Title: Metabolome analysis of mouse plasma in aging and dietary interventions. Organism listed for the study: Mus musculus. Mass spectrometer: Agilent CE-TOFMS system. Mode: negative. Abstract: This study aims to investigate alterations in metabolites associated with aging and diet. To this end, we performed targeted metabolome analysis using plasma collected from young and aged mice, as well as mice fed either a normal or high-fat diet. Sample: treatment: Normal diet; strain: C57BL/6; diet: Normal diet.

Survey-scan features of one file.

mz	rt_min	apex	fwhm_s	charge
60.863	7.68	2.8e3	5	-
118.357	7.68	2.3e3	5	-
60.093	7.69	1.1e4	21	-
60.329	7.69	5.4e3	5	-
120.651	7.69	3.5e3	4	-
92.459	7.69	1.8e3	7	-
60.438	7.70	4.8e3	5	-
60.573	7.70	3.9e3	6	-
61.209	7.70	2.3e3	11	-
61.263	7.70	2.2e3	5	-
118.483	7.70	2.1e3	7	-
118.787	7.70	1.9e3	5	-
92.292	7.71	2.6e3	5	-
124.040	7.71	2.0e3	5	-
118.016	7.73	2.0e3	6	-
92.493	7.73	1.7e3	5	-
58.798	7.75	4.3e3	7	-
92.264	7.75	2.8e3	5	-
118.958	7.75	1.8e3	6	-
118.578	7.76	1.9e3	9	-
152.064	7.76	1.7e3	58	-
92.147	7.77	7.5e3	7	-
61.282	7.77	2.2e3	6	-
59.983	7.78	1.3e4	25	-
121.176	7.78	2.5e3	7	-
61.637	7.78	1.7e3	5	-
58.865	7.79	4.3e3	5	-
61.464	7.79	1.9e3	7	-
92.509	7.79	1.6e3	3	-
120.173	7.80	7.9e3	6	-
60.447	7.80	4.4e3	3	-
121.368	7.80	2.0e3	10	-
92.269	7.81	2.8e3	6	-
77.025	7.81	1.7e3	3	-
91.038	7.81	1.5e3	10	-
59.779	7.83	1.1e4	7	-
120.907	7.83	2.7e3	5	-
122.032	7.83	2.7e3	5	-
58.937	7.84	4.7e3	5	-
61.090	7.86	3.1e3	7	-
59.707	7.87	1.3e4	5	-
120.549	7.87	4.0e3	5	-
96.970	7.89	9.9e3	15	-
121.202	7.89	2.4e3	9	-
120.728	7.90	3.1e3	3	-
61.381	7.91	1.9e3	6	-
118.958	7.91	1.9e3	5	-
60.989	7.93	5.8e3	4	-
129.000	7.93	1.9e3	25	-
118.066	7.94	2.0e3	5	-
92.263	7.95	2.9e3	6	-
60.184	7.96	7.4e3	14	-
106.022	7.96	1.9e3	13	-
121.593	7.96	1.8e3	5	-
60.166	7.97	7.2e3	26	-
92.191	7.97	3.8e3	9	-
61.236	7.97	2.2e3	5	-
118.540	7.97	1.9e3	10	-
121.702	7.97	1.6e3	6	-
92.515	7.97	1.6e3	5	-
120.377	7.99	5.0e3	9	-
62.025	7.99	2.5e3	11	-
121.741	7.99	1.6e3	5	-
77.023	7.99	1.5e3	9	-
60.117	8.02	9.2e3	6	-
59.979	8.03	1.3e4	7	-
60.988	8.03	5.9e3	6	-
58.718	8.03	4.4e3	6	-
120.984	8.04	2.6e3	4	-
120.722	8.06	3.1e3	6	-
118.419	8.07	2.2e3	5	-
96.983	8.08	1.1e4	15	-
120.971	8.08	2.5e3	5	-
655.989	8.08	1.8e3	45	-
121.837	8.08	1.5e3	6	-
120.626	8.09	3.6e3	7	-
58.551	8.09	3.4e3	7	-
118.060	8.09	2.0e3	9	-
60.763	8.10	3.1e3	3	-
124.040	8.10	2.0e3	4	-
59.608	8.12	1.6e4	4	-
119.746	8.13	1.1e4	7	-
118.388	8.13	2.2e3	14	-
92.336	8.14	2.3e3	5	-
92.560	8.14	1.5e3	5	-
61.340	8.15	2.0e3	7	-
58.794	8.16	4.3e3	3	-
120.920	8.16	2.7e3	7	-
118.148	8.16	2.0e3	4	-
61.995	8.17	4.1e3	11	-
59.983	8.18	1.4e4	13	-
59.770	8.18	1.1e4	4	-
120.978	8.18	2.6e3	5	-
60.148	8.19	7.6e3	10	-
92.191	8.19	3.8e3	5	-
92.314	8.19	2.5e3	5	-
60.093	8.20	1.0e4	20	-
118.110	8.20	2.0e3	5	-
118.452	8.22	2.1e3	4	-
118.350	8.23	2.1e3	7	-
134.048	8.23	1.7e3	9	-
60.293	8.25	5.5e3	7	-
124.036	8.25	2.0e3	22	-
121.548	8.26	1.8e3	4	-
59.979	8.27	1.2e4	3	-
60.166	8.27	7.2e3	4	-
58.740	8.28	4.2e3	5	-
92.224	8.28	3.6e3	6	-
60.636	8.28	3.4e3	4	-
80.976	8.29	2.7e3	81	-
60.954	8.29	2.6e3	3	-
60.492	8.30	4.1e3	5	-
62.028	8.30	2.2e3	8	-
61.682	8.30	1.6e3	10	-
120.562	8.33	3.6e3	7	-
118.249	8.36	2.0e3	6	-
61.387	8.36	2.0e3	7	-
61.272	8.38	2.1e3	9	-
119.733	8.39	1.1e4	6	-
118.110	8.39	1.9e3	5	-
60.166	8.40	7.1e3	5	-
121.612	8.40	1.7e3	3	-
120.210	8.42	7.3e3	5	-
118.363	8.42	2.1e3	5	-
118.274	8.42	2.0e3	9	-
58.910	8.43	4.1e3	5	-
61.464	8.43	1.8e3	5	-
118.603	8.43	1.7e3	5	-
61.500	8.44	1.7e3	4	-
59.983	8.45	1.4e4	23	-
120.395	8.45	4.9e3	7	-
92.246	8.45	3.3e3	3	-
60.528	8.46	4.0e3	7	-
118.464	8.46	1.9e3	5	-
119.988	8.47	6.5e3	7	-
61.701	8.47	1.5e3	5	-
121.201	8.48	2.5e3	8	-
61.925	8.48	1.5e3	9	-
75.980	8.49	2.1e3	155	-
134.044	8.49	1.9e3	14	-
118.806	8.49	1.7e3	3	-
121.740	8.49	1.5e3	3	-
92.132	8.52	7.5e3	5	-
60.121	8.53	8.9e3	7	-
120.690	8.53	3.2e3	6	-
118.692	8.53	1.8e3	3	-
118.781	8.54	1.8e3	7	-
120.173	8.55	7.9e3	9	-
60.704	8.55	3.2e3	5	-
58.776	8.56	4.3e3	9	-
60.763	8.56	2.9e3	7	-
118.350	8.56	2.0e3	9	-
61.496	8.56	1.7e3	4	-
58.816	8.57	4.3e3	7	-
106.022	8.57	1.7e3	37	-
60.600	8.58	3.6e3	5	-
73.031	8.58	1.6e3	25	-
119.975	8.59	6.8e3	5	-
58.892	8.59	4.3e3	5	-
120.613	8.59	3.5e3	6	-
92.387	8.59	2.1e3	5	-
92.147	8.61	8.3e3	5	-
60.320	8.61	5.4e3	3	-
92.353	8.61	2.4e3	5	-
92.191	8.62	3.8e3	16	-
60.868	8.62	2.7e3	5	-
62.032	8.62	2.5e3	5	-
118.857	8.62	1.7e3	4	-
92.414	8.63	2.2e3	5	-
129.000	8.63	2.0e3	37	-
61.582	8.66	1.7e3	5	-
67.968	8.67	7.2e3	50	-
58.847	8.67	4.3e3	6	-
121.452	8.68	1.9e3	3	-
61.555	8.68	1.7e3	7	-
73.032	8.68	1.6e3	38	-
120.274	8.69	5.9e3	7	-
121.560	8.69	1.8e3	7	-
61.281	8.71	2.1e3	8	-
61.824	8.72	1.5e3	5	-
120.856	8.73	2.7e3	5	-
60.555	8.74	3.8e3	3	-
74.939	8.75	9.3e3	2	-
120.549	8.76	3.8e3	5	-
62.987	8.76	1.6e3	10	-
62.287	8.76	1.5e3	8	-
59.698	8.77	1.3e4	8	-
60.369	8.77	5.3e3	5	-
92.314	8.77	2.7e3	10	-
61.231	8.77	2.3e3	5	-
121.779	8.77	1.6e3	5	-
134.044	8.78	2.4e3	19	-
124.040	8.78	1.9e3	5	-
152.064	8.78	1.8e3	5	-
59.824	8.79	1.0e4	5	-
121.143	8.79	2.9e3	5	-
61.391	8.79	2.1e3	8	-
60.410	8.81	4.9e3	5	-
118.921	8.81	1.8e3	6	-
60.184	8.82	7.3e3	32	-
